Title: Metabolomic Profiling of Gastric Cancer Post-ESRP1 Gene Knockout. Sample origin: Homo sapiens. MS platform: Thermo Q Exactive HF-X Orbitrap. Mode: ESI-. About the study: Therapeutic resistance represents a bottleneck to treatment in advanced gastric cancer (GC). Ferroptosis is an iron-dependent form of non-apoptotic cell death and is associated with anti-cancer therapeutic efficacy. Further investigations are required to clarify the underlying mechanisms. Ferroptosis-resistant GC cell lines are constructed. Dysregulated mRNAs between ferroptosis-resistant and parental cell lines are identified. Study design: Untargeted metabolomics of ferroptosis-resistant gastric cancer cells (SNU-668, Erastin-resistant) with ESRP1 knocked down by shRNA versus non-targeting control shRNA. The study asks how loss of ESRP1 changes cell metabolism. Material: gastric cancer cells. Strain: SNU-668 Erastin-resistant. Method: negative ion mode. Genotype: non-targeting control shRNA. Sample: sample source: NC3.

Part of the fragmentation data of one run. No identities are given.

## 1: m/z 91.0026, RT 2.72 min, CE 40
| mass | RelativeIntensity |
| :-: | :-: |
| 80.078 | 100 |

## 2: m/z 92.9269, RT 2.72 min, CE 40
| mass | RelativeIntensity |
| :-: | :-: |
| 75.305 | 15 |
| 82.162 | 15 |
| 92.927 | 100 |

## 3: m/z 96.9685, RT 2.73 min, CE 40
| mass | RelativeIntensity |
| :-: | :-: |
| 78.958 | 100 |
| 79.956 | 7 |

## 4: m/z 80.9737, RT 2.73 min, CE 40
| mass | RelativeIntensity |
| :-: | :-: |
| 50.471 | 100 |
| 55.313 | 92 |

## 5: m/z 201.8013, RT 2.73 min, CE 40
| mass | RelativeIntensity |
| :-: | :-: |
| 77.958 | 3 |
| 89.024 | 4 |
| 105.959 | 4 |
| 123.878 | 12 |
| 129.004 | 27 |
| 135.030 | 5 |
| 156.998 | 36 |
| 157.997 | 5 |
| 164.835 | 100 |
| 166.833 | 42 |
| 175.011 | 5 |
| 201.801 | 75 |

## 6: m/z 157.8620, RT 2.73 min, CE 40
| mass | RelativeIntensity |
| :-: | :-: |
| 61.987 | 2 |
| 70.998 | 10 |
| 86.993 | 22 |
| 87.993 | 3 |
| 102.988 | 31 |
| 103.988 | 2 |
| 114.988 | 19 |
| 122.893 | 4 |
| 125.872 | 10 |
| 127.850 | 1 |
| 127.869 | 4 |
| 130.004 | 2 |
| 130.982 | 100 |
| 131.984 | 7 |
| 141.867 | 2 |
| 157.863 | 13 |

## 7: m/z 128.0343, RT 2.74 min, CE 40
| mass | RelativeIntensity |
| :-: | :-: |
| 63.856 | 16 |
| 78.141 | 14 |
| 91.539 | 15 |
| 128.034 | 100 |

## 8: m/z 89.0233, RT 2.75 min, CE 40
| mass | RelativeIntensity |
| :-: | :-: |
| 71.013 | 3 |
| 87.007 | 3 |
| 89.023 | 100 |

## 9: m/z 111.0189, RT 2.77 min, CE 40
| mass | RelativeIntensity |
| :-: | :-: |
| 59.981 | 9 |
| 68.038 | 10 |
| 69.898 | 10 |
| 70.084 | 12 |
| 101.960 | 10 |
| 111.019 | 100 |

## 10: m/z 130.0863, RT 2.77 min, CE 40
| mass | RelativeIntensity |
| :-: | :-: |
| 55.006 | 7 |
| 78.065 | 7 |
| 80.079 | 6 |
| 88.039 | 8 |
| 102.987 | 18 |
| 130.086 | 100 |

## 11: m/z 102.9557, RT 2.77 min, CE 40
| mass | RelativeIntensity |
| :-: | :-: |
| 56.268 | 100 |
| 56.275 | 81 |

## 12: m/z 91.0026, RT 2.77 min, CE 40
| mass | RelativeIntensity |
| :-: | :-: |
| 55.294 | 84 |
| 58.064 | 91 |
| 62.527 | 100 |

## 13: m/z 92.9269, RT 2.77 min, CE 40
| mass | RelativeIntensity |
| :-: | :-: |
| 50.591 | 17 |
| 61.119 | 16 |
| 92.927 | 100 |

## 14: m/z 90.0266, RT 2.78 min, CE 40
| mass | RelativeIntensity |
| :-: | :-: |
| 52.507 | 13 |
| 90.027 | 100 |

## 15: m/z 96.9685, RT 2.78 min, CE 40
| mass | RelativeIntensity |
| :-: | :-: |
| 78.958 | 100 |
| 79.956 | 8 |
| 80.081 | 2 |

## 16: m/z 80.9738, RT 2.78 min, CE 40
| mass | RelativeIntensity |
| :-: | :-: |
| 80.063 | 12 |
| 80.916 | 100 |

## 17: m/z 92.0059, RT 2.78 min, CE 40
| mass | RelativeIntensity |
| :-: | :-: |
| 59.295 | 100 |
| 70.138 | 96 |

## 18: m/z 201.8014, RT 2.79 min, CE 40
| mass | RelativeIntensity |
| :-: | :-: |
| 89.024 | 7 |
| 93.018 | 4 |
| 123.876 | 11 |
| 129.003 | 30 |
| 156.998 | 40 |
| 164.835 | 100 |
| 166.833 | 41 |
| 175.009 | 7 |
| 178.136 | 5 |
| 201.801 | 76 |

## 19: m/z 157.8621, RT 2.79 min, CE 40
| mass | RelativeIntensity |
| :-: | :-: |
| 61.987 | 2 |
| 70.998 | 10 |
| 86.993 | 18 |
| 87.994 | 1 |
| 102.988 | 30 |
| 103.988 | 2 |
| 114.988 | 17 |
| 115.989 | 1 |
| 122.893 | 3 |
| 125.872 | 9 |
| 127.869 | 3 |
| 130.005 | 1 |
| 130.983 | 100 |
| 131.984 | 6 |
| 138.147 | 1 |
| 141.868 | 2 |
| 157.862 | 12 |

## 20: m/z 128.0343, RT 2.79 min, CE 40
| mass | RelativeIntensity |
| :-: | :-: |
| 65.026 | 10 |
| 71.389 | 13 |
| 110.646 | 11 |
| 128.034 | 100 |

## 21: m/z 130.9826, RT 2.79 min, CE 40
| mass | RelativeIntensity |
| :-: | :-: |
| 64.179 | 33 |
| 67.669 | 33 |
| 80.184 | 34 |
| 102.988 | 100 |
| 116.192 | 33 |

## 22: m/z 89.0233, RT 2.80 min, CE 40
| mass | RelativeIntensity |
| :-: | :-: |
| 71.013 | 3 |
| 87.007 | 2 |
| 89.023 | 100 |

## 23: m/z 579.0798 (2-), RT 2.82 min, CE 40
| mass | RelativeIntensity |
| :-: | :-: |
| 96.829 | 7 |
| 96.969 | 37 |
| 111.019 | 100 |
| 119.605 | 6 |
| 158.925 | 99 |
| 174.981 | 7 |
| 192.990 | 14 |
| 211.002 | 15 |
| 212.129 | 7 |
| 216.502 | 7 |
| 254.988 | 18 |
| 272.957 | 18 |
| 303.108 | 9 |
| 305.017 | 16 |
| 323.026 | 40 |
| 384.987 | 19 |
| 402.994 | 66 |

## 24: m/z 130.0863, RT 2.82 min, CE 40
| mass | RelativeIntensity |
| :-: | :-: |
| 102.987 | 19 |
| 130.086 | 100 |

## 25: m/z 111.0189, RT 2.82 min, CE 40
| mass | RelativeIntensity |
| :-: | :-: |
| 106.290 | 14 |
| 111.019 | 100 |

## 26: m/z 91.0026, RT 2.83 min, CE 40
| mass | RelativeIntensity |
| :-: | :-: |
| 80.168 | 100 |

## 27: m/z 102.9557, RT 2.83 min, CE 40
| mass | RelativeIntensity |
| :-: | :-: |
| 54.420 | 100 |
| 66.142 | 100 |
| 101.330 | 96 |

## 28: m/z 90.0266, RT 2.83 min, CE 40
| mass | RelativeIntensity |
| :-: | :-: |
| 52.254 | 15 |
| 53.091 | 13 |
| 65.780 | 14 |
| 73.260 | 13 |
| 73.887 | 12 |
| 75.530 | 14 |
| 78.538 | 12 |
| 90.027 | 100 |

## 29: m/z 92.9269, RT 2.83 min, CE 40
| mass | RelativeIntensity |
| :-: | :-: |
| 53.272 | 16 |
| 67.544 | 17 |
| 92.928 | 100 |

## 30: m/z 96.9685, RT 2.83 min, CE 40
| mass | RelativeIntensity |
| :-: | :-: |
| 78.958 | 100 |
| 79.956 | 6 |

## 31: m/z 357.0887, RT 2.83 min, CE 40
| mass | RelativeIntensity |
| :-: | :-: |
| 78.958 | 100 |
| 96.968 | 40 |
| 283.095 | 4 |
| 357.089 | 71 |

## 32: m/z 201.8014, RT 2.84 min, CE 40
| mass | RelativeIntensity |
| :-: | :-: |
| 60.918 | 4 |
| 121.136 | 4 |
| 123.877 | 8 |
| 129.004 | 26 |
| 135.031 | 5 |
| 156.998 | 36 |
| 164.835 | 100 |
| 164.866 | 5 |
| 166.832 | 44 |
| 175.010 | 6 |
| 201.802 | 78 |

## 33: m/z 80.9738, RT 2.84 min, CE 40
| mass | RelativeIntensity |
| :-: | :-: |
| 57.076 | 100 |

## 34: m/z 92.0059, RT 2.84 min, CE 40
| mass | RelativeIntensity |
| :-: | :-: |
| 50.827 | 100 |
| 51.092 | 84 |
| 62.824 | 86 |
| 69.309 | 84 |

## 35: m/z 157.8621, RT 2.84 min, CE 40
| mass | RelativeIntensity |
| :-: | :-: |
| 53.069 | 1 |
| 61.987 | 2 |
| 70.998 | 10 |
| 86.993 | 17 |
| 102.988 | 30 |
| 103.989 | 2 |
| 114.988 | 18 |
| 115.988 | 2 |
| 122.894 | 3 |
| 125.872 | 10 |
| 127.869 | 3 |
| 130.983 | 100 |
| 131.983 | 7 |
| 141.867 | 2 |
| 157.862 | 13 |

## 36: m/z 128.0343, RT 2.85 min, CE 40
| mass | RelativeIntensity |
| :-: | :-: |
| 50.295 | 13 |
| 101.024 | 12 |
| 128.034 | 100 |

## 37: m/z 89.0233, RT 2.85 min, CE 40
| mass | RelativeIntensity |
| :-: | :-: |
| 71.013 | 3 |
| 87.008 | 2 |
| 89.023 | 100 |

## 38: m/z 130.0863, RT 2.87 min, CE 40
| mass | RelativeIntensity |
| :-: | :-: |
| 102.987 | 15 |
| 117.027 | 6 |
| 130.086 | 100 |

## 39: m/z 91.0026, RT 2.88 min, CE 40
| mass | RelativeIntensity |
| :-: | :-: |
| 90.932 | 100 |

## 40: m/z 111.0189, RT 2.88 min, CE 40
| mass | RelativeIntensity |
| :-: | :-: |
| 76.809 | 11 |
| 111.019 | 100 |

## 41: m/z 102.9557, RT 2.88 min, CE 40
| mass | RelativeIntensity |
| :-: | :-: |
| 57.033 | 100 |
| 97.918 | 82 |

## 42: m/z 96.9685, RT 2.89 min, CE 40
| mass | RelativeIntensity |
| :-: | :-: |
| 78.958 | 100 |
| 79.956 | 9 |
| 91.936 | 1 |

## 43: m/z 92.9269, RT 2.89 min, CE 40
| mass | RelativeIntensity |
| :-: | :-: |
| 64.488 | 17 |
| 85.042 | 14 |
| 92.927 | 100 |

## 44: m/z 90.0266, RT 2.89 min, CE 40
| mass | RelativeIntensity |
| :-: | :-: |
| 90.027 | 100 |

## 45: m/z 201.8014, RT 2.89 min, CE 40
| mass | RelativeIntensity |
| :-: | :-: |
| 123.877 | 10 |
| 129.004 | 23 |
| 156.998 | 35 |
| 164.805 | 6 |
| 164.835 | 100 |
| 166.833 | 44 |
| 175.009 | 6 |
| 201.802 | 79 |

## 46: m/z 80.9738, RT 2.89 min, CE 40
| mass | RelativeIntensity |
| :-: | :-: |
| 80.916 | 100 |

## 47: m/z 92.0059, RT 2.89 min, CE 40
| mass | RelativeIntensity |
| :-: | :-: |
| 54.765 | 100 |
| 67.226 | 97 |

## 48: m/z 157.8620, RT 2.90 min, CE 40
| mass | RelativeIntensity |
| :-: | :-: |
| 61.988 | 2 |
| 70.998 | 10 |
| 86.993 | 18 |
| 87.994 | 1 |
| 102.988 | 32 |
| 103.988 | 2 |
| 114.988 | 17 |
| 115.989 | 1 |
| 122.893 | 2 |
| 125.873 | 9 |
| 127.869 | 3 |
| 130.004 | 2 |
| 130.983 | 100 |
| 131.984 | 7 |
| 141.868 | 2 |
| 157.862 | 13 |

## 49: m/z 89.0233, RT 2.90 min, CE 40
| mass | RelativeIntensity |
| :-: | :-: |
| 71.013 | 3 |
| 87.008 | 2 |
| 89.023 | 100 |

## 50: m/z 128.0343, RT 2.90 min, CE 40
| mass | RelativeIntensity |
| :-: | :-: |
| 88.038 | 13 |
| 128.035 | 100 |

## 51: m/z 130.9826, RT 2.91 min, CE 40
| mass | RelativeIntensity |
| :-: | :-: |
| 102.988 | 100 |

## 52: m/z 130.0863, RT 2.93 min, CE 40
| mass | RelativeIntensity |
| :-: | :-: |
| 88.039 | 6 |
| 102.987 | 23 |
| 130.086 | 100 |

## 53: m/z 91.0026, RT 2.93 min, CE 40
| mass | RelativeIntensity |
| :-: | :-: |
| 52.616 | 100 |

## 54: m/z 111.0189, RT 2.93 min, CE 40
| mass | RelativeIntensity |
| :-: | :-: |
| 81.963 | 15 |
| 108.871 | 13 |
| 111.019 | 100 |

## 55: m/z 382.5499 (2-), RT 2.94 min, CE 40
| mass | RelativeIntensity |
| :-: | :-: |
| 78.958 | 100 |
| 134.045 | 46 |
| 158.926 | 14 |
| 203.928 | 12 |
| 220.473 | 12 |
| 427.406 | 14 |

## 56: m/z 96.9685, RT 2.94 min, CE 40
| mass | RelativeIntensity |
| :-: | :-: |
| 54.954 | 2 |
| 78.958 | 100 |
| 79.956 | 9 |

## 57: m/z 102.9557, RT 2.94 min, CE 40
| mass | RelativeIntensity |
| :-: | :-: |
| 86.320 | 98 |
| 93.217 | 100 |

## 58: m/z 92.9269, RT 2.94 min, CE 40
| mass | RelativeIntensity |
| :-: | :-: |
| 92.927 | 100 |

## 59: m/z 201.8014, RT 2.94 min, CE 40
| mass | RelativeIntensity |
| :-: | :-: |
| 123.877 | 9 |
| 129.003 | 18 |
| 156.998 | 30 |
| 164.835 | 100 |
| 164.867 | 7 |
| 166.832 | 35 |
| 175.010 | 5 |
| 201.801 | 81 |

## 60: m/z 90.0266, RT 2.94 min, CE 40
| mass | RelativeIntensity |
| :-: | :-: |
| 88.779 | 14 |
| 90.027 | 100 |

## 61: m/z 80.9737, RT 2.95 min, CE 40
| mass | RelativeIntensity |
| :-: | :-: |
| 80.083 | 7 |
| 80.916 | 100 |

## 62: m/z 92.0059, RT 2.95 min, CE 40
| mass | RelativeIntensity |
| :-: | :-: |
| 63.297 | 100 |

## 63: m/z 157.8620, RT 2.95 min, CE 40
| mass | RelativeIntensity |
| :-: | :-: |
| 61.987 | 3 |
| 70.998 | 9 |
| 86.993 | 19 |
| 87.994 | 1 |
| 102.988 | 32 |
| 103.142 | 1 |
| 103.988 | 2 |
| 114.988 | 18 |
| 115.989 | 1 |
| 122.893 | 3 |
| 125.872 | 8 |
| 127.869 | 4 |
| 130.005 | 1 |
| 130.983 | 100 |
| 131.984 | 7 |
| 141.867 | 2 |
| 157.862 | 10 |

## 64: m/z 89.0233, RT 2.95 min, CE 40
| mass | RelativeIntensity |
| :-: | :-: |
| 71.013 | 3 |
| 87.008 | 2 |
| 89.023 | 100 |

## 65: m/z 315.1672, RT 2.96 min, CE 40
| mass | RelativeIntensity |
| :-: | :-: |
| 73.039 | 24 |
| 88.040 | 65 |
| 100.082 | 9 |
| 201.121 | 13 |
| 281.111 | 13 |
| 315.166 | 100 |

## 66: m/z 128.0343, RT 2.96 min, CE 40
| mass | RelativeIntensity |
| :-: | :-: |
| 62.193 | 11 |
| 73.662 | 13 |
| 83.395 | 12 |
| 88.039 | 24 |
| 95.271 | 11 |
| 128.034 | 100 |

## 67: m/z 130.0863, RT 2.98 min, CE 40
| mass | RelativeIntensity |
| :-: | :-: |
| 88.039 | 8 |
| 98.968 | 6 |
| 102.988 | 32 |
| 130.086 | 100 |

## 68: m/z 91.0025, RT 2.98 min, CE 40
| mass | RelativeIntensity |
| :-: | :-: |
| 50.999 | 100 |

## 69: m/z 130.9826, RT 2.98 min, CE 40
| mass | RelativeIntensity |
| :-: | :-: |
| 102.988 | 100 |
| 115.920 | 29 |

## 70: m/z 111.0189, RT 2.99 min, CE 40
| mass | RelativeIntensity |
| :-: | :-: |
| 67.555 | 13 |
| 111.019 | 100 |

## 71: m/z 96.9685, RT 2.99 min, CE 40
| mass | RelativeIntensity |
| :-: | :-: |
| 78.958 | 100 |
| 79.956 | 8 |

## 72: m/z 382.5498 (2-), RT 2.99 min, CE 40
| mass | RelativeIntensity |
| :-: | :-: |
| 54.102 | 5 |
| 62.032 | 4 |
| 78.958 | 100 |
| 80.531 | 5 |
| 96.969 | 6 |
| 101.574 | 5 |
| 125.176 | 5 |
| 134.046 | 61 |
| 158.924 | 12 |
| 169.718 | 4 |
| 267.922 | 5 |
| 272.962 | 5 |
| 303.112 | 6 |
| 315.025 | 11 |
| 339.078 | 7 |
| 382.552 | 13 |
| 686.142 | 17 |
| 699.223 | 6 |

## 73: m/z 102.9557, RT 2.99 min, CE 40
| mass | RelativeIntensity |
| :-: | :-: |
| 71.111 | 75 |
| 74.993 | 100 |
| 75.452 | 73 |
| 80.111 | 78 |
| 80.154 | 67 |
| 100.819 | 96 |

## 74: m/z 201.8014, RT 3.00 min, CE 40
| mass | RelativeIntensity |
| :-: | :-: |
| 119.126 | 3 |
| 123.877 | 10 |
| 129.004 | 24 |
| 156.998 | 35 |
| 159.854 | 4 |
| 164.805 | 7 |
| 164.835 | 100 |
| 166.832 | 44 |
| 175.009 | 6 |
| 178.880 | 4 |
| 201.801 | 80 |
